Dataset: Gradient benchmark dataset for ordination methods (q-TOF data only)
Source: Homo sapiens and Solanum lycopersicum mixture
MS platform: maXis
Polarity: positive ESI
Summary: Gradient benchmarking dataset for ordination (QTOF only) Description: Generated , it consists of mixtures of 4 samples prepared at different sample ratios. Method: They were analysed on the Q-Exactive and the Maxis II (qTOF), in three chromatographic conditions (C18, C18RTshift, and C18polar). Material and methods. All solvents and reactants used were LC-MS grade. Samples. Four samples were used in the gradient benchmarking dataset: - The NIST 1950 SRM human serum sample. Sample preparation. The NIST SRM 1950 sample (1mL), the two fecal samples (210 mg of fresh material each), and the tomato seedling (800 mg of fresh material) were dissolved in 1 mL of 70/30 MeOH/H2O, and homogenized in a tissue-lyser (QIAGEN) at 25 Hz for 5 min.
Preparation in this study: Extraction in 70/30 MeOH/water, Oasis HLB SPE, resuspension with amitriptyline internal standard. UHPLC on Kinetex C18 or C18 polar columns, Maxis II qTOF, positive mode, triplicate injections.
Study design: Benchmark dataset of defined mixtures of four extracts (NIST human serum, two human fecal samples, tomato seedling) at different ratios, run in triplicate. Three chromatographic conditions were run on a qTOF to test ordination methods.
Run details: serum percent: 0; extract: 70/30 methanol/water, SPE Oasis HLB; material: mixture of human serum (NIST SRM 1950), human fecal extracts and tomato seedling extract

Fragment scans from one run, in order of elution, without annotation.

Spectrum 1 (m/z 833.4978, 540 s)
m/z 145.1028|4% 155.0679|5% 169.0252|6% 307.2242|5% 313.2743|8% 365.2338|6% 467.6821|4% 486.3423|4% 491.2579|17% 492.2644|4% 493.2784|4% 507.4079|4% 583.3007|6% 613.5968|4% 671.4431|4% 831.5015|6% 833.5022|100%.

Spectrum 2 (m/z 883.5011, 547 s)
m/z 107.0875|7% 117.0714|6% 119.0864|6% 145.1025|5% 147.1169|13% 161.1353|6% 185.0910|4% 189.1302|12% 207.1360|21% 261.2255|9% 281.1737|74% 282.1792|15% 335.2596|81% 336.2595|12% 437.1874|4% 541.3886|100% 542.3952|31% 543.4066|5%.

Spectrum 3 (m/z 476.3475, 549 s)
m/z 137.0953|4% 164.0828|15% 165.0909|100% 166.0950|11% 203.1039|4% 205.1226|12% 440.3269|12% 441.3344|3% 458.3398|11% 459.3460|5%.

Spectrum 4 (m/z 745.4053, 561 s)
m/z 147.1204|6% 175.1448|7% 184.0756|5% 249.1167|10% 251.1205|6% 310.2010|5% 313.1215|6% 313.2727|6% 321.2383|6% 373.1930|6% 467.1883|10% 468.2034|6% 469.2095|8% 476.0071|6% 519.3054|24% 520.2993|13% 742.4776|6% 745.4159|100%.

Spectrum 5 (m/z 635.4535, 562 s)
m/z 321.2380|3% 337.2054|31% 338.2075|9% 355.2155|100% 356.2184|16% 373.2266|19% 374.2298|7% 635.4574|10%.

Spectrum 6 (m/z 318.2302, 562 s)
m/z 81.0710|88% 107.0888|95% 109.0990|84% 111.1197|52% 123.1154|88% 133.1019|94% 137.0290|67% 137.1267|65% 141.1248|100% 189.0897|56% 199.0958|52% 201.1128|99% 209.1104|52% 215.0956|77% 217.1102|83% 219.1223|73% 245.2229|67% 263.2315|58%.

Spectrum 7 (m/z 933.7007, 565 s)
m/z 337.2039|9% 355.2153|32% 356.2192|6% 373.2269|7% 635.4555|100% 636.4597|37% 637.4615|7%.

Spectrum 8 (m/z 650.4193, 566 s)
m/z 215.0583|15% 271.0830|9% 273.0800|13% 299.1133|8% 332.1426|13% 334.1547|13% 350.1554|25% 351.1573|8% 352.1796|8% 353.1731|20% 355.1772|10% 369.1925|8% 370.1892|18% 371.1885|100% 372.1906|22% 373.1891|35% 384.1568|9% 388.1926|7%.

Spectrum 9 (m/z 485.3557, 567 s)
m/z 189.0015|4% 191.1057|5% 223.0914|4% 321.2745|43% 322.2817|9% 355.2109|16% 373.2303|5% 483.2455|6% 485.3594|100%.

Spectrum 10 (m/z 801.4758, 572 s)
m/z 79.0470|4% 160.1206|3% 184.0743|14% 243.1682|4% 290.7140|4% 321.2337|4% 334.2061|4% 339.1362|5% 443.1999|4% 485.3571|7% 486.3639|3% 491.2645|19% 492.2578|9% 519.3323|5% 551.2902|9% 799.4598|31% 801.4735|100%.

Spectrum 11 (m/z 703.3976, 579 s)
m/z 127.0406|5% 149.0932|5% 165.0924|5% 179.1362|4% 184.0690|12% 197.0795|5% 207.0982|5% 257.1133|4% 261.2196|5% 335.2561|5% 425.1805|32% 426.1840|9% 519.2896|16% 520.2952|7% 524.3038|4% 589.4783|4% 701.4389|4% 703.4046|100%.

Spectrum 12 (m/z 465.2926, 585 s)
m/z 119.0872|3% 149.0932|4% 164.0832|9% 165.0908|100% 166.0946|13% 203.1036|3% 205.1233|15% 339.2892|19% 340.2968|3% 444.3582|5% 445.3629|5%.

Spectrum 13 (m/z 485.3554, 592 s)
m/z 118.0765|3% 210.9440|3% 223.0943|3% 297.1375|3% 321.2773|28% 322.2810|14% 333.1616|3% 485.3600|100%.

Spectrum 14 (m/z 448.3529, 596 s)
m/z 151.0741|9% 152.0814|9% 164.0831|26% 165.0898|12% 189.0916|12% 190.0967|3% 191.1057|100% 192.1105|16% 203.1068|3% 430.3447|5%.

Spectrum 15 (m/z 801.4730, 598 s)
m/z 184.0737|4% 291.1875|2% 308.2302|2% 329.1776|2% 333.2046|7% 471.3408|11% 472.3470|5% 491.2638|19% 492.2701|6% 519.2871|4% 520.3004|3% 523.2554|4% 551.2897|7% 552.2826|3% 623.4388|2% 798.4382|2% 799.4694|3% 801.4781|100%.

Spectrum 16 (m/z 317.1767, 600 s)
m/z 110.9756|8% 128.9833|5% 146.9978|18% 165.0029|8% 168.0429|5% 187.1152|6% 189.0463|7% 261.1156|7% 279.1285|8% 280.1282|6% 297.1425|6% 317.1790|100%.

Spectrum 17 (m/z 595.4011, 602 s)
m/z 317.1786|100% 318.1826|17% 335.1892|33% 336.1909|8% 358.2070|4%.

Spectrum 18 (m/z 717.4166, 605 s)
m/z 91.0527|4% 121.1010|4% 126.0986|4% 167.0140|4% 184.0802|4% 192.8854|4% 239.1146|4% 307.1867|5% 324.9250|4% 335.2635|4% 439.1885|22% 443.2437|6% 461.2684|8% 519.3040|23% 520.2994|11% 715.3981|7% 715.4559|5% 717.4196|100%.

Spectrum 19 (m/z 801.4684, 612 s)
m/z 133.0950|1% 184.0743|2% 189.1146|1% 215.1836|1% 307.2261|2% 333.2077|5% 334.2071|1% 335.2590|1% 385.1813|1% 469.2814|1% 491.2584|19% 492.2642|5% 551.2814|5% 639.4136|1% 703.4048|2% 704.4021|1% 799.4781|2% 801.4769|100%.

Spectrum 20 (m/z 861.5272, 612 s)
m/z 123.0387|5% 184.0796|7% 205.1582|5% 267.1562|6% 269.1747|5% 519.2953|9% 520.2934|5% 583.3109|6% 801.4350|6% 801.4786|5% 802.4753|5% 859.4843|5% 861.5334|100%.

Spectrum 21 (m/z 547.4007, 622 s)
m/z 293.1789|34% 294.1811|7% 311.1882|100% 312.1928|18% 329.1991|23% 330.2021|4% 334.2024|4%.

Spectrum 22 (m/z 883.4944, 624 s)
m/z 194.1218|3% 204.0864|3% 293.1025|3% 319.0464|2% 393.9189|2% 468.3066|2% 520.4307|2% 603.3547|2% 627.2583|9% 628.2570|3% 659.3588|8% 721.4435|3% 722.4326|2% 883.4986|100%.

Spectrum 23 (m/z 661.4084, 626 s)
m/z 95.0094|5% 109.0632|5% 135.0756|9% 149.1344|6% 167.1110|6% 222.1120|9% 224.1343|6% 248.9366|5% 306.1229|8% 311.1455|6% 336.2227|8% 364.1681|5% 462.2558|13% 476.2716|12% 551.3199|6% 589.3594|34% 590.3637|10% 661.4126|100%.

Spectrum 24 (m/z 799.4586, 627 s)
m/z 159.0952|5% 165.1280|5% 184.0755|7% 243.0891|5% 311.1880|4% 329.1761|5% 331.1902|10% 333.1979|5% 491.2574|41% 492.2680|18% 519.3004|11% 520.3079|5% 523.2538|24% 525.2620|4% 549.2739|8% 550.2696|6% 797.4289|19% 799.4597|100%.

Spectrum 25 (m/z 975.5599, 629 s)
m/z 173.0958|2% 225.1107|2% 230.1231|2% 313.2708|2% 353.2708|3% 367.2059|3% 422.9685|2% 485.3787|3% 516.3164|2% 612.4624|2% 644.0120|5% 681.3397|5% 682.3560|7% 697.3338|4% 698.3455|2% 801.4638|2% 975.5635|100%.

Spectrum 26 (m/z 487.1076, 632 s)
m/z 321.2746|8% 331.2159|4% 484.3526|9% 485.1150|90% 485.3605|100% 487.1095|35%.

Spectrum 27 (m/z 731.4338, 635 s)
m/z 123.0455|2% 184.0712|26% 189.0863|2% 220.1814|2% 235.1258|4% 269.1755|2% 309.1234|2% 314.0999|2% 335.2581|3% 374.3001|2% 453.2115|13% 454.2176|5% 519.2910|21% 520.3002|9% 521.3047|3% 551.3601|2% 622.0070|2% 731.4302|100%.

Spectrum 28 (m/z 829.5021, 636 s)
m/z 117.0597|2% 184.0757|4% 264.1799|2% 265.1507|2% 313.2752|3% 321.0459|2% 331.1881|3% 333.2091|7% 519.2946|15% 520.2865|4% 551.2857|3% 552.2765|2% 566.2421|3% 573.4882|3% 704.5062|2% 827.4031|2% 827.4929|22% 829.5063|100%.

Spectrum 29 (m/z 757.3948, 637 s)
m/z 97.0345|5% 145.0565|5% 167.0316|5% 173.1290|6% 184.0719|100% 185.0738|5% 269.1008|5% 271.1789|5% 273.1743|9% 311.1274|6% 367.1689|5% 374.3125|8% 387.1746|5% 511.2886|15% 512.2900|7% 597.3875|6% 629.4887|5% 757.3987|74%.

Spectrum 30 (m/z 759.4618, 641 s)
m/z 121.1012|5% 123.0405|6% 125.0950|7% 145.1026|6% 173.0405|11% 184.0719|100% 185.0770|6% 215.1778|6% 273.1846|9% 291.1918|10% 307.2201|14% 308.2248|6% 349.2372|5% 485.3611|5% 597.4038|9% 598.4133|8% 742.4238|5% 759.4718|19%.

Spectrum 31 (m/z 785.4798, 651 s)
m/z 184.0733|100% 185.0775|8% 491.2629|8% 785.4796|26%.

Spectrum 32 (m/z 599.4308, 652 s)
m/z 159.1168|4% 319.1962|50% 320.1979|9% 337.2056|100% 338.2080|21% 355.2171|3% 360.2211|4%.

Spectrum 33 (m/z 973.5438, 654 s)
m/z 270.0919|2% 305.2426|2% 335.1637|2% 336.1734|5% 337.1684|7% 410.2049|2% 681.3533|7% 682.3607|3% 695.3237|5% 696.2969|2% 697.3387|2% 811.5023|2% 969.4693|2% 969.5138|2% 969.5792|7% 970.5800|6% 971.5651|3% 973.5475|100%.

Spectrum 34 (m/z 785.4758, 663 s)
m/z 184.0726|100% 185.0757|9% 491.2625|15% 492.2641|3% 535.2908|7% 785.4810|71%.

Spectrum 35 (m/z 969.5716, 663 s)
m/z 345.0786|5% 713.3340|6% 829.5321|6% 969.5783|100%.

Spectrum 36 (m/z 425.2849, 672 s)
m/z 98.9737|5% 105.0054|4% 121.0995|5% 137.0961|5% 165.0906|23% 189.1667|7% 205.0839|6% 206.1329|5% 215.1799|4% 247.0821|4% 255.0884|4% 265.1019|5% 274.1093|6% 309.1346|9% 317.1826|7% 331.1597|4% 335.1897|4% 425.2880|100%.

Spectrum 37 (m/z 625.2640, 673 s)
m/z 393.9717|4% 413.9781|3% 455.9899|4% 475.9923|3% 477.9904|6% 540.0070|17% 541.0093|4% 558.0194|6% 622.0293|100% 623.0325|32%.

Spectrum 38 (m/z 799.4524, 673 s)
m/z 145.0548|3% 184.0727|11% 313.1766|5% 331.1862|14% 332.1880|3% 483.3881|3% 491.1996|2% 491.2561|24% 492.2801|4% 531.2516|4% 549.2635|2% 619.3385|2% 701.3855|5% 702.3795|3% 781.4457|19% 782.4509|14% 783.4633|3% 799.4591|100%.

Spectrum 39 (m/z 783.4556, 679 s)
m/z 184.0730|100% 185.0765|5% 507.2584|4% 519.2910|3% 783.4579|4%.

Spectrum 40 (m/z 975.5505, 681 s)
m/z 219.0963|6% 253.0994|5% 586.0022|6% 681.3404|8% 972.6071|6% 975.5610|100%.

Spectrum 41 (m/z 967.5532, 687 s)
m/z 155.0719|4% 186.0392|3% 201.0968|4% 235.1252|3% 415.3354|3% 659.3694|6% 711.3093|7% 712.3033|5% 712.3463|4% 826.4994|4% 967.5574|100%.

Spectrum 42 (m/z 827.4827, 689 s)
m/z 123.0383|6% 151.1100|4% 215.1817|5% 267.0929|5% 331.1855|6% 335.2556|5% 414.3087|9% 415.2973|4% 507.4066|6% 519.2853|13% 520.3051|4% 548.2625|7% 549.2658|6% 550.2705|5% 551.2758|5% 825.4711|20% 827.4894|100%.

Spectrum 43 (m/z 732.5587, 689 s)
m/z 137.0602|15% 184.0728|100% 185.0760|7% 219.2098|8% 231.1763|9% 245.2260|14% 262.2522|35% 263.2372|13% 268.2633|15% 277.1807|29% 278.1802|11% 280.2637|32% 281.2644|7% 505.3957|6% 552.5020|9% 613.4478|10% 614.4466|9% 615.4540|11%.

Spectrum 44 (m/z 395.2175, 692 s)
m/z 116.9733|19% 116.9845|25% 130.9967|19% 142.9982|28% 158.9958|30% 170.9940|29% 173.0109|25% 174.9901|100% 176.9861|21% 177.0049|42% 181.0488|19% 184.9877|26% 185.0094|20% 187.0046|21% 189.0036|75% 191.0020|20% 199.0257|22% 313.1666|21%.

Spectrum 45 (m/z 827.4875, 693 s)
m/z 184.0759|1% 261.2249|2% 291.1924|2% 292.2061|1% 331.1847|2% 335.2523|1% 339.1788|1% 519.2252|1% 519.2901|12% 520.2982|2% 521.3114|1% 549.1568|1% 549.2646|11% 550.2769|2% 551.2732|2% 665.4380|1% 825.4883|3% 827.4924|100%.

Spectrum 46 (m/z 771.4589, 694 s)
m/z 184.0726|21% 219.0558|5% 253.1372|5% 326.9612|5% 337.2684|6% 373.2042|5% 377.3098|5% 395.2735|18% 396.2816|13% 397.2485|5% 433.2130|5% 437.1897|6% 493.2447|18% 510.4863|5% 519.2900|7% 768.4802|10% 769.4047|5% 771.4605|100%.

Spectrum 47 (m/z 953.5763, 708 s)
m/z 221.1542|3% 241.1578|3% 247.0817|3% 253.1067|4% 257.1621|3% 420.2800|3% 486.3618|4% 513.3802|3% 659.3610|5% 697.3389|4% 791.5175|4% 953.5797|100%.

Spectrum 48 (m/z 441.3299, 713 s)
m/z 158.0331|50% 159.0331|4% 160.0497|9% 165.0957|6% 176.0404|3% 191.1786|4% 199.0741|9% 200.0780|4% 203.1774|4% 251.1017|3% 253.1018|4% 304.2735|4% 305.2804|26% 306.2822|8% 321.2112|6% 339.2181|12% 422.3225|4% 441.3294|100%.

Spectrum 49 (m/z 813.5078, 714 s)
m/z 184.0731|9% 243.0891|1% 313.2777|1% 317.2099|1% 335.2487|2% 354.1680|1% 441.3359|1% 497.3143|1% 519.2888|16% 520.3048|4% 521.2880|1% 535.2864|15% 536.2854|2% 795.5115|2% 796.5095|1% 811.4262|1% 811.5016|2% 813.5125|100%.

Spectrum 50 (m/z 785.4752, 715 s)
m/z 184.0733|100% 185.0787|8% 491.2644|11% 782.5665|4% 785.4803|55%.

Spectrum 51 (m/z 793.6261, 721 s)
m/z 150.0868|6% 163.1126|5% 164.1032|7% 178.1184|9% 184.0735|20% 192.1344|11% 206.1200|6% 206.1515|12% 221.1738|17% 236.1616|40% 248.1577|7% 250.1790|100% 251.1797|17% 266.1742|37% 267.1706|11% 362.2992|6% 406.2910|9% 408.3105|6%.

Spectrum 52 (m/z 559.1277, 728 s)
m/z 187.1494|3% 208.0308|3% 223.0644|6% 225.0385|5% 225.0654|7% 227.0400|7% 267.9960|3% 282.0483|4% 285.0123|4% 287.0027|3% 299.0593|5% 300.0734|3% 301.0507|3% 355.0668|3% 356.0654|3% 357.0633|8% 358.0698|6% 559.1306|100%.

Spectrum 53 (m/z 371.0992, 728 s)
m/z 158.9955|11% 167.0547|9% 225.0457|7% 250.9679|12% 265.0219|6% 266.9978|41% 267.9891|6% 268.9813|33% 281.0499|28% 283.0320|17% 285.0100|100% 286.0052|16% 287.0101|14% 299.0598|31% 299.1156|7% 300.0574|7% 301.0521|7% 303.0167|9%.

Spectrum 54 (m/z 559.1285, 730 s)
m/z 223.0653|4% 224.0640|4% 225.0442|8% 226.0435|4% 227.0371|8% 282.0536|3% 283.0476|2% 285.0083|3% 286.0058|2% 287.0086|4% 299.0624|4% 300.0584|3% 301.0602|5% 355.0704|2% 356.0716|3% 357.0652|5% 358.0653|2% 559.1306|100%.

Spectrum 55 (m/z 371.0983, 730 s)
m/z 149.0444|11% 167.0556|7% 169.0328|6% 225.0437|8% 266.9975|38% 268.0001|9% 268.9773|40% 269.9784|10% 281.0486|12% 283.0291|15% 285.0092|100% 286.0119|18% 287.0066|13% 299.0635|47% 300.0608|8% 301.0608|5% 303.0190|6% 355.0690|5%.

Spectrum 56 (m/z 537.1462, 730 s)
m/z 207.0331|15% 223.0633|64% 224.0635|14% 225.0431|67% 226.0432|11% 266.9983|34% 281.0515|20% 285.0089|98% 286.0078|27% 287.0067|9% 299.0619|81% 300.0620|17% 301.0587|10% 355.0704|100% 356.0708|31% 357.0690|19% 371.1034|9% 535.2695|93%.

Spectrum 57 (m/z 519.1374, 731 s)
m/z 147.0638|9% 149.0441|16% 150.0478|8% 167.0564|40% 223.0632|9% 225.0432|17% 239.0962|11% 281.0473|34% 282.0600|7% 283.0243|15% 299.0611|100% 300.0612|23% 301.0628|6% 326.9698|14% 344.9795|17% 345.9791|10% 359.0325|10% 415.0344|6%.

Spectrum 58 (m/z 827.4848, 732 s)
m/z 125.0998|2% 243.0803|3% 313.1764|3% 331.1460|2% 331.1897|13% 332.1848|2% 451.1910|2% 519.2935|24% 520.2939|9% 521.3052|2% 549.2638|10% 550.2672|2% 729.4279|6% 731.4205|2% 809.4843|19% 810.4827|11% 811.5042|4% 827.4923|100%.

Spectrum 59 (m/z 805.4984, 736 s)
m/z 134.0955|6% 146.9831|6% 149.1362|7% 151.1145|7% 184.0733|100% 185.1312|5% 244.1281|17% 253.1447|10% 273.1835|15% 275.2040|7% 291.2038|12% 292.2000|8% 306.2735|7% 335.2555|23% 365.2318|13% 420.1903|5% 621.4834|7% 625.4444|6%.

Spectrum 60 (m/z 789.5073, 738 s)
m/z 109.0962|6% 133.1026|12% 149.1291|9% 184.0724|100% 185.0761|9% 275.1989|9% 335.2525|34% 336.2631|7% 349.2414|12% 350.2357|7% 511.2898|10% 519.2928|7% 609.4510|15% 610.4697|10% 786.1341|7% 786.4618|7% 787.1553|11% 789.5063|44%.

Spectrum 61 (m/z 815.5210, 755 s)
m/z 93.0636|6% 123.0471|5% 184.0712|19% 185.0760|10% 186.0795|6% 208.0997|5% 321.1414|5% 353.2412|5% 366.1862|5% 455.3474|8% 519.2970|17% 520.2956|8% 537.3026|16% 538.2962|5% 608.3100|5% 812.5015|10% 813.4992|6% 815.5272|100%.

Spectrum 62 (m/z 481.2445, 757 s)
m/z 109.1018|5% 123.0405|4% 174.9896|6% 275.0765|16% 425.1952|9% 481.2459|100%.

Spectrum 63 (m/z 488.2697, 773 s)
m/z 107.0778|5% 121.0986|10% 147.1149|7% 158.0868|5% 163.1072|6% 170.9973|8% 173.1369|7% 209.0845|7% 261.2244|6% 317.1793|100% 318.1814|29% 335.1887|49% 335.2650|10% 336.1925|11% 431.3431|7%.

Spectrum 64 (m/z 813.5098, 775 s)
m/z 123.0412|2% 184.0732|33% 185.0738|4% 186.0831|2% 193.0804|2% 223.0896|2% 283.1228|2% 317.2124|3% 335.2532|5% 519.2936|17% 520.2957|4% 521.3122|2% 535.2852|12% 536.2861|2% 684.4951|2% 810.5244|2% 810.5804|2% 813.5143|100%.

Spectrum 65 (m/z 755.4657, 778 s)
m/z 184.0730|100% 423.3065|3% 491.2664|12% 505.2709|8% 755.4713|48%.

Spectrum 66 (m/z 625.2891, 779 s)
m/z 393.9729|4% 455.9874|4% 475.9947|3% 477.9904|6% 540.0063|16% 541.0104|4% 545.2542|20% 546.2585|8% 558.0169|6% 573.2505|7% 605.2751|12% 606.2787|6% 622.0289|100% 623.0317|32% 623.2860|11%.

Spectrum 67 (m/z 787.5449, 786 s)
m/z 91.0567|4% 149.1055|3% 184.0432|4% 184.0725|100% 185.0750|14% 186.0809|3% 257.1889|3% 337.2769|7% 395.2511|5% 396.2607|4% 611.4715|3% 787.5505|82%.

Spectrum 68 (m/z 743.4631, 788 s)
m/z 121.1070|5% 177.0930|5% 184.0697|7% 185.0856|6% 241.0750|5% 249.1911|7% 277.1792|21% 278.1841|6% 301.2108|5% 309.2417|10% 367.1596|5% 491.2254|10% 491.2625|20% 493.2764|16% 573.4918|8% 613.4460|7% 614.4448|9% 743.4722|100%.

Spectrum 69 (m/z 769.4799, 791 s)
m/z 184.0777|13% 195.0029|7% 229.1203|3% 261.2240|3% 309.2556|4% 355.2595|7% 357.2356|3% 357.2763|11% 358.2871|4% 468.3504|4% 489.2600|3% 491.2577|5% 492.2615|3% 519.2946|3% 599.4196|4% 654.4383|7% 767.4703|33% 769.4844|100%.

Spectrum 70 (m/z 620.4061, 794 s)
m/z 289.9428|4% 290.9283|4% 331.9547|10% 333.9490|4% 351.9619|8% 353.9557|4% 393.9709|19% 413.9775|13% 415.9722|12% 455.9876|19% 457.9822|5% 475.9942|22% 477.9890|38% 478.9836|4% 540.0062|100% 541.0085|9% 558.0178|33% 620.4131|12%.

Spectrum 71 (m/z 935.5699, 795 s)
m/z 239.0871|1% 313.2662|1% 337.1645|1% 469.3585|1% 657.3442|9% 658.3491|2% 681.3474|5% 682.3374|3% 683.3400|2% 773.5123|4% 935.5714|100%.

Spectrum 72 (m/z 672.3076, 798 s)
m/z 227.1260|13% 306.2780|39% 335.1822|100% 336.1945|14% 337.2740|14% 391.2072|56% 524.2726|20% 525.2833|25% 551.2639|27% 552.2813|23% 567.2968|17% 595.2951|19% 596.2943|18% 611.2828|47% 612.2925|26% 627.3194|46% 628.3254|17% 639.2859|30%.

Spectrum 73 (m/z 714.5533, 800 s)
m/z 175.1508|3% 234.2264|3% 245.2234|4% 250.2525|15% 262.2516|100% 263.2550|17% 264.2519|3% 272.2596|4% 280.2603|11% 281.2667|6% 504.4758|5% 516.4803|12% 517.4777|7% 534.4868|11% 535.4879|3% 696.5405|5%.

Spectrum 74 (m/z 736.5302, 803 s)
m/z 184.0723|1% 320.2565|1% 342.2793|1% 437.1907|1% 482.3037|1% 556.4706|1% 574.4783|1% 592.4389|3% 593.4435|2% 610.4422|2% 625.4448|1% 717.5177|3% 718.5323|1% 719.5187|1% 736.5330|100%.
